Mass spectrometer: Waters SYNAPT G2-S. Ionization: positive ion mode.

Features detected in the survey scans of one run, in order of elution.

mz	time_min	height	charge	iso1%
367.099	3.13	1.4e3	-	-
279.122	3.13	1.3e3	-	-
405.116	3.13	1.1e3	-	-
235.132	3.13	9.6e2	-	-
103.055	3.13	9.2e2	-	-
282.222	3.13	5.0e2	-	-
288.104	3.13	4.0e2	-	-
172.976	3.21	2.3e3	-	-
247.131	3.21	1.3e3	-	-
332.147	3.21	7.0e2	-	-
205.123	3.21	6.5e2	-	-
285.112	3.21	5.8e2	-	-
107.049	3.27	2.3e3	-	-
119.050	3.27	2.1e3	-	-
136.932	3.27	1.0e3	-	-
353.119	3.27	7.8e2	-	-
265.142	3.27	4.2e2	-	-
374.252	3.35	1.4e3	-	-
369.150	3.35	9.7e2	-	-
175.112	3.35	9.2e2	-	-
173.096	3.35	8.8e2	-	-
173.133	3.35	6.8e2	-	-
341.156	3.35	6.0e2	-	-
307.116	3.41	2.3e3	-	-
273.167	3.41	2.0e3	-	-
363.067	3.41	1.9e3	-	-
244.098	3.41	8.5e2	-	-
232.100	3.47	2.0e3	-	-
225.124	3.47	1.9e3	-	-
279.158	3.47	1.6e3	-	-
291.121	3.47	1.5e3	-	-
259.096	3.47	1.5e3	-	-
193.133	3.47	7.1e2	-	-
109.102	3.47	6.8e2	-	-
245.118	3.47	3.2e2	-	-
205.086	3.55	2.2e3	-	-
229.141	3.55	1.6e3	-	-
264.123	3.55	1.3e3	-	-
295.095	3.55	1.2e3	-	-
277.142	3.55	1.0e3	-	-
223.060	3.55	9.4e2	-	-
162.055	3.55	8.6e2	-	-
299.094	3.55	7.0e2	-	-
227.070	3.55	6.9e2	-	-
139.076	3.55	5.6e2	-	-
491.159	3.55	4.5e2	-	-
235.168	3.55	4.1e2	-	-
379.105	3.55	3.2e2	-	-
231.064	3.60	1.2e3	-	-
448.254	3.60	1.2e3	-	-
117.935	3.60	1.1e3	-	-
369.116	3.60	7.0e2	-	-
138.990	3.60	3.8e2	-	-
289.105	3.68	4.8e2	-	-
309.080	3.68	3.8e2	-	-
280.099	3.68	2.8e2	-	-
209.116	3.74	2.4e3	-	-
133.102	3.74	2.1e3	-	-
365.119	3.74	2.0e3	-	-
261.113	3.74	8.4e2	-	-
304.118	3.74	3.7e2	-	-
303.198	3.82	1.7e3	-	-
183.101	3.82	1.2e3	-	-
401.141	3.82	1.2e3	-	-
221.117	3.82	1.1e3	-	-
329.099	3.82	7.7e2	-	-
410.148	3.82	6.2e2	-	-
285.072	3.82	2.8e2	-	-
214.919	3.82	2.7e2	-	-
223.096	3.88	2.3e3	-	-
305.100	3.88	1.9e3	-	-
355.173	3.88	6.8e2	-	-
478.139	3.88	5.3e2	-	-
411.160	3.88	4.4e2	-	-
137.060	3.94	2.3e3	-	-
443.155	3.94	2.2e3	-	-
215.107	3.94	2.0e3	-	-
251.126	3.94	1.9e3	-	-
387.161	3.94	1.3e3	-	-
499.120	3.94	8.4e2	-	-
144.081	3.94	6.2e2	-	-
277.107	3.94	5.6e2	-	-
241.086	3.94	5.4e2	-	-
253.143	3.94	5.1e2	-	-
379.137	3.94	3.2e2	-	-
199.181	4.02	2.3e3	-	-
445.111	4.02	2.2e3	-	-
421.111	4.02	1.8e3	-	-
405.116	4.02	9.3e2	-	-
191.940	4.02	9.1e2	-	-
311.147	4.07	2.1e3	-	-
421.147	4.07	1.2e3	-	-
233.080	4.07	6.2e2	-	-
471.181	4.15	1.5e3	-	-
271.152	4.15	1.1e3	-	-
469.204	4.15	1.0e3	-	-
201.127	4.15	5.6e2	-	-
389.121	4.15	3.0e2	-	-
333.131	4.21	2.1e3	-	-
326.195	4.21	1.5e3	-	-
367.136	4.21	1.4e3	-	-
261.111	4.21	1.2e3	-	-
287.087	4.21	7.7e2	-	-
147.082	4.21	5.7e2	-	-
150.091	4.21	5.0e2	-	-
473.198	4.29	2.0e3	-	-
257.135	4.29	2.0e3	-	-
283.101	4.29	1.8e3	-	-
435.125	4.29	4.7e2	-	-
221.116	4.35	1.8e3	-	-
431.134	4.35	1.4e3	-	-
199.148	4.35	7.4e2	-	-
318.227	4.35	6.8e2	-	-
294.169	4.35	5.3e2	-	-
237.111	4.35	5.2e2	-	-
477.136	4.35	4.5e2	-	-
137.964	4.35	2.6e2	-	-
185.116	4.40	2.3e3	-	-
149.097	4.40	1.8e3	-	-
245.154	4.40	1.7e3	-	-
159.117	4.40	1.0e3	-	-
138.055	4.40	9.4e2	-	-
163.112	4.40	4.9e2	-	-
161.133	4.40	3.3e2	-	-
135.117	4.48	2.4e3	-	-
399.163	4.48	1.8e3	-	-
275.128	4.48	1.6e3	-	-
193.121	4.48	1.4e3	-	-
409.183	4.48	1.4e3	-	-
247.133	4.48	1.1e3	-	-
153.127	4.48	8.7e2	-	-
317.099	4.48	8.6e2	-	-
229.155	4.48	7.1e2	-	-
131.951	4.48	6.6e2	-	-
257.116	4.48	5.8e2	-	-
281.136	4.48	4.9e2	-	-
110.976	4.48	4.2e2	-	-
109.102	4.48	3.9e2	-	-
145.930	4.48	3.9e2	-	-
232.998	4.48	3.9e2	-	-
113.941	4.48	3.3e2	-	-
107.086	4.54	2.3e3	-	-
177.128	4.54	2.1e3	-	-
301.162	4.54	1.6e3	-	-
163.076	4.54	1.1e3	-	-
431.122	4.54	9.8e2	-	-
141.019	4.54	6.0e2	-	-
353.158	4.54	6.0e2	-	-
231.137	4.54	4.4e2	-	-
233.153	4.62	1.7e3	-	-
273.110	4.62	1.1e3	-	-
156.042	4.62	6.0e2	-	-
196.912	4.62	4.9e2	-	-
280.097	4.62	4.4e2	-	-
253.195	4.68	1.7e3	-	-
317.211	4.68	1.5e3	-	-
387.161	4.68	9.7e2	-	-
425.141	4.68	3.9e2	-	-
306.130	4.68	3.2e2	-	-
229.122	4.76	2.1e3	-	-
145.102	4.76	1.6e3	-	-
291.121	4.76	1.6e3	-	-
126.972	4.76	1.4e3	-	-
293.137	4.76	1.2e3	-	-
183.117	4.76	1.2e3	-	-
197.132	4.76	1.1e3	-	-
433.150	4.76	9.3e2	-	-
185.133	4.76	6.5e2	-	-
457.109	4.76	5.2e2	-	-
165.070	4.76	4.5e2	-	-
187.076	4.76	4.0e2	-	-
469.167	4.76	2.8e2	-	-
457.202	4.81	1.9e3	-	-
245.894	4.81	9.4e2	-	-
223.169	4.81	8.1e2	-	-
279.121	4.81	7.7e2	-	-
144.992	4.81	7.7e2	-	-
192.949	4.81	7.2e2	-	-
149.023	4.81	2.7e2	-	-
486.232	4.87	1.1e3	1	33
250.900	4.87	6.7e2	-	-
101.940	4.87	4.3e2	-	-
186.957	4.87	2.4e2	-	-
125.987	4.95	1.7e3	-	-
283.166	4.95	1.2e3	-	-
309.937	4.95	4.6e2	-	-
157.084	4.95	2.6e2	-	-
177.958	4.95	2.0e2	-	-
158.962	5.01	1.2e3	-	-
151.112	5.01	5.3e2	-	-
120.081	5.01	4.3e2	-	-
124.956	5.01	4.3e2	-	-
261.130	5.01	4.0e2	-	-
269.912	5.01	3.9e2	-	-
246.115	5.01	3.7e2	-	-
124.087	5.01	3.6e2	-	-
357.841	5.01	3.4e2	-	-
371.204	5.01	3.4e2	-	-
266.916	5.01	3.1e2	-	-
201.887	5.01	3.1e2	-	-
